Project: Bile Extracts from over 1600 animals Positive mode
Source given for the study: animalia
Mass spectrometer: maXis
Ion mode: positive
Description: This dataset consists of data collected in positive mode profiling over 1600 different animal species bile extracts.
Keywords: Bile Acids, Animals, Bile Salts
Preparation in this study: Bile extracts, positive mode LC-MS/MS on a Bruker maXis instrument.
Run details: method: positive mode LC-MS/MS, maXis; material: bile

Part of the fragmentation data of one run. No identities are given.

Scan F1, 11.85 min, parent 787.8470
High (over 30%): 158.965, 226.949, 243.940
Mid (10 to 30%): 134.020, 135.002, 176.065, 200.952, 227.955, 362.919, 379.911

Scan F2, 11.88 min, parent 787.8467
High (over 30%): 226.951
Mid (10 to 30%): 158.963, 243.927, 243.945, 311.923, 486.250
Low (up to 10%): 176.072, 270.980, 380.956, 447.892

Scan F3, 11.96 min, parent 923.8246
High (over 30%): 226.954
Mid (10 to 30%): 158.962, 243.939, 270.979, 336.939, 362.905, 430.897, 447.874, 447.983, 515.898

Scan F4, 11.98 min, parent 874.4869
High (over 30%): 226.954, 806.493
Mid (10 to 30%): 158.964, 200.956, 227.956, 362.930, 430.914, 526.246, 807.503, 808.501

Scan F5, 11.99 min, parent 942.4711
High (over 30%): 226.953, 806.491
Mid (10 to 30%): 158.966, 294.946, 362.920, 430.902, 807.492
Low (up to 10%): 404.916, 526.245, 808.492

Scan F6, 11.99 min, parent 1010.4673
High (over 30%): 226.952, 806.496
Mid (10 to 30%): 158.971, 200.952, 294.936, 362.929, 430.915, 498.911, 526.254, 807.499

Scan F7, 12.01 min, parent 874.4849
High (over 30%): 226.951, 806.497, 807.491
Mid (10 to 30%): 158.967, 228.959, 362.917, 526.263, 806.413, 808.517
Low (up to 10%): 243.939

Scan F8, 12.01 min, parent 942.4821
High (over 30%): 226.950, 362.929, 806.485
Mid (10 to 30%): 158.963, 270.978, 294.935, 430.915, 526.264, 806.365, 807.496

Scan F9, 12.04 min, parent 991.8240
High (over 30%): 226.951, 430.915
Mid (10 to 30%): 158.966, 243.947, 294.943, 362.926, 447.896, 583.840
Low (up to 10%): 474.940, 498.886

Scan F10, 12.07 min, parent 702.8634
High (over 30%): 226.951
Mid (10 to 30%): 158.965, 362.920
Low (up to 10%): 227.952, 294.941, 430.911

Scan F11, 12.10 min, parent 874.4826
High (over 30%): 226.950, 806.497, 807.500
Mid (10 to 30%): 362.923, 526.256, 808.505
Low (up to 10%): 158.965, 430.906, 808.456, 809.491

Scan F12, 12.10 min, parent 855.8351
High (over 30%): 226.953
Mid (10 to 30%): 243.939, 294.937, 362.920, 526.255
Low (up to 10%): 158.967, 311.929, 378.927, 527.251, 806.477

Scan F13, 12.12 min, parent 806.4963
High (over 30%): 526.257, 806.500
Mid (10 to 30%): 226.948, 527.260
Low (up to 10%): 158.969, 243.937, 486.262, 526.171, 528.250

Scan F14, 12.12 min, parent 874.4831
High (over 30%): 526.253, 806.498, 807.500
Mid (10 to 30%): 226.952, 806.376, 808.501
Low (up to 10%): 294.951, 430.913, 527.239, 527.267

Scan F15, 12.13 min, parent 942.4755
High (over 30%): 226.954, 806.496, 807.505
Mid (10 to 30%): 362.924, 526.261, 527.249, 806.417, 808.487
Low (up to 10%): 807.358, 809.518

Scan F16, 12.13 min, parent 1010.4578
High (over 30%): 226.955, 806.495, 807.489, 808.496
Mid (10 to 30%): 158.961, 294.938, 362.925, 526.256, 806.363
Low (up to 10%): 430.912

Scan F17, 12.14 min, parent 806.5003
High (over 30%): 526.259, 806.498
Mid (10 to 30%): 527.249
Low (up to 10%): 158.964, 226.949, 486.258, 528.258

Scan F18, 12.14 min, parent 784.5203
High (over 30%): 148.005, 486.263, 487.264
Mid (10 to 30%): 226.954, 488.263, 504.260, 526.263, 659.504, 781.504, 784.528

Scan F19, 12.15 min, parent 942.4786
High (over 30%): 226.950, 806.501, 807.503
Mid (10 to 30%): 526.248, 808.516
Low (up to 10%): 158.972, 200.961, 226.913, 806.378, 808.417

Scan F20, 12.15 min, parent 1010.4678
High (over 30%): 226.952, 806.498, 807.494
Mid (10 to 30%): 158.970, 526.263
Low (up to 10%): 243.940, 294.932, 362.923, 808.484, 809.502

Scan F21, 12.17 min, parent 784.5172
High (over 30%): 148.005, 486.265, 487.268
Mid (10 to 30%): 226.953, 488.256, 504.275
Low (up to 10%): 158.967, 505.273, 659.493, 784.524

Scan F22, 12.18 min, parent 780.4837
High (over 30%): 148.007, 486.259, 526.259, 780.483
Mid (10 to 30%): 200.952, 226.955, 486.214, 504.279, 524.239, 527.262

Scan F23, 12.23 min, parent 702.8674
High (over 30%): 226.952
Mid (10 to 30%): 158.966, 362.926
Low (up to 10%): 184.076

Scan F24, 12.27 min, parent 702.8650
High (over 30%): 226.952
Mid (10 to 30%): 158.965, 184.073, 362.924
Low (up to 10%): 227.955, 430.910

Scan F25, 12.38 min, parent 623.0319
High (over 30%): 477.989, 540.006, 558.017, 623.036
Mid (10 to 30%): 331.954, 351.959, 393.977, 413.979, 455.986, 475.991

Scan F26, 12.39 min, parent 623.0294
High (over 30%): 477.989, 540.009, 558.021, 623.029
Mid (10 to 30%): 393.967, 413.974, 415.974, 455.985, 475.993, 477.951

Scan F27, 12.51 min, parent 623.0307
High (over 30%): 477.987, 540.004, 623.031
Mid (10 to 30%): 393.968, 413.975, 415.965, 455.989, 475.994, 541.005, 558.015

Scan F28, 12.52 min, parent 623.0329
High (over 30%): 477.989, 540.009, 558.019, 623.033
Mid (10 to 30%): 331.955, 393.971, 413.973, 455.983, 475.993, 541.004

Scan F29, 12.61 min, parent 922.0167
High (over 30%): 922.018
Mid (10 to 30%): 301.128, 622.029
Low (up to 10%): 627.790, 731.467

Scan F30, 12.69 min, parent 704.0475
High (over 30%): 644.009
Mid (10 to 30%): 184.074, 643.895
Low (up to 10%): 364.845, 508.769, 582.031, 598.769, 643.802, 644.909, 645.013

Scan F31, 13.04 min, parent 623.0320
High (over 30%): 477.988, 540.005, 558.016, 623.031
Mid (10 to 30%): 393.971, 413.977, 415.973, 455.983, 475.993, 541.008

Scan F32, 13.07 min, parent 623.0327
High (over 30%): 477.989, 540.006, 623.033
Mid (10 to 30%): 393.969, 413.977, 415.973, 455.986, 475.995, 541.008, 558.015

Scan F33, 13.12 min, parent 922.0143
High (over 30%): 922.015
Low (up to 10%): 301.144

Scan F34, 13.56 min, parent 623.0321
High (over 30%): 477.988, 540.007, 558.017, 623.032
Mid (10 to 30%): 393.970, 413.978, 415.973, 455.989, 475.993, 541.011

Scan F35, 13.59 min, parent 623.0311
High (over 30%): 477.991, 540.006, 558.018, 623.033
Mid (10 to 30%): 393.968, 413.977, 415.975, 455.988, 475.995, 541.009

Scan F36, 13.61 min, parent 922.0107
High (over 30%): 922.017
Low (up to 10%): 301.152, 677.984, 789.984

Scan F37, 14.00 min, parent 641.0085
High (over 30%): 601.916, 602.026, 603.011
Mid (10 to 30%): 440.956, 565.074, 622.016
